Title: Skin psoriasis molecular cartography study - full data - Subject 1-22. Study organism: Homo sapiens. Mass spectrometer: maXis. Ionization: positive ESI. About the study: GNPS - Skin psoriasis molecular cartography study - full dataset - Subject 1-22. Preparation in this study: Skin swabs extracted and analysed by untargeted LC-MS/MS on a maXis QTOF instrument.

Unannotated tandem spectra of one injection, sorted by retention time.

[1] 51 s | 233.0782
233.0769[100]
218.1111[50]
217.1404[30]
216.1280[39]
191.1306[24]
187.0847[9]
173.0842[48]
141.0959[33]
136.9170[27]
113.0610[48]

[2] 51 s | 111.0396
100.0466[25]
99.0122[100]
88.0234[72]
87.0043[20]
79.0207[99]

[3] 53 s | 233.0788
233.0781[100]
217.1047[31]
216.0257[22]
215.1762[24]
215.1208[22]
205.0396[11]
176.0284[14]
169.0773[15]
162.9735[25]
149.0009[18]
137.0612[28]
126.0638[27]
117.9383[26]

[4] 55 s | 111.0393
100.0366[34]
99.0121[68]
98.0286[33]
97.9912[29]
97.0285[100]
96.0097[66]
90.0059[34]
88.0248[37]
87.0042[27]
79.0171[32]
78.9694[35]

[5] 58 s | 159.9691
159.9679[100]
141.9619[41]
141.0898[37]
138.0545[47]
131.9751[31]
125.9857[29]
117.9556[34]
113.9696[42]
103.0716[34]
99.0786[29]
90.9476[37]

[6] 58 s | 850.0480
810.0088[25]
809.0052[11]
807.9998[100]
803.6336[19]
803.0477[21]
793.0009[13]
762.8449[31]
759.0336[22]
675.9668[19]
668.6165[16]
586.9522[22]
585.9556[17]
574.9542[26]
564.9687[24]
563.9627[16]
515.7886[27]
480.0233[19]
478.9220[14]
441.9918[24]
435.1641[21]
431.9520[20]
353.9698[10]
337.9455[28]
326.0147[20]
320.9055[26]
245.9406[24]
241.9556[29]
213.1166[34]

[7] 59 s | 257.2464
257.2459[100]
241.1407[83]
240.2023[30]
239.1497[46]
229.2145[37]
223.1662[42]
221.1040[36]
216.1980[36]
205.9258[33]
176.1154[60]
171.9613[5]
163.0722[54]
158.0446[56]
111.1120[53]
105.0325[48]

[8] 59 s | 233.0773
217.1402[61]
217.0992[82]
208.9665[89]
201.1216[77]
181.0861[100]
140.0023[73]
101.0572[55]

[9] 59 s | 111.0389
108.5350[32]
108.5205[21]
99.5304[67]
99.4528[26]
98.6456[6]
98.5121[100]
96.4935[41]
96.0098[23]
88.0233[28]
87.0023[27]

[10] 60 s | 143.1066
143.1092[61]
127.0724[15]
125.0981[52]
111.0366[42]
107.0818[100]
84.9581[55]

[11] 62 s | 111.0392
108.0178[9]
99.0131[100]
98.9914[30]
96.0098[39]
88.0229[39]
87.0011[86]
77.9954[45]

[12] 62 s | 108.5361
102.2518[24]
99.5976[4]
98.5106[100]
98.0168[38]
97.5178[28]
87.0023[13]
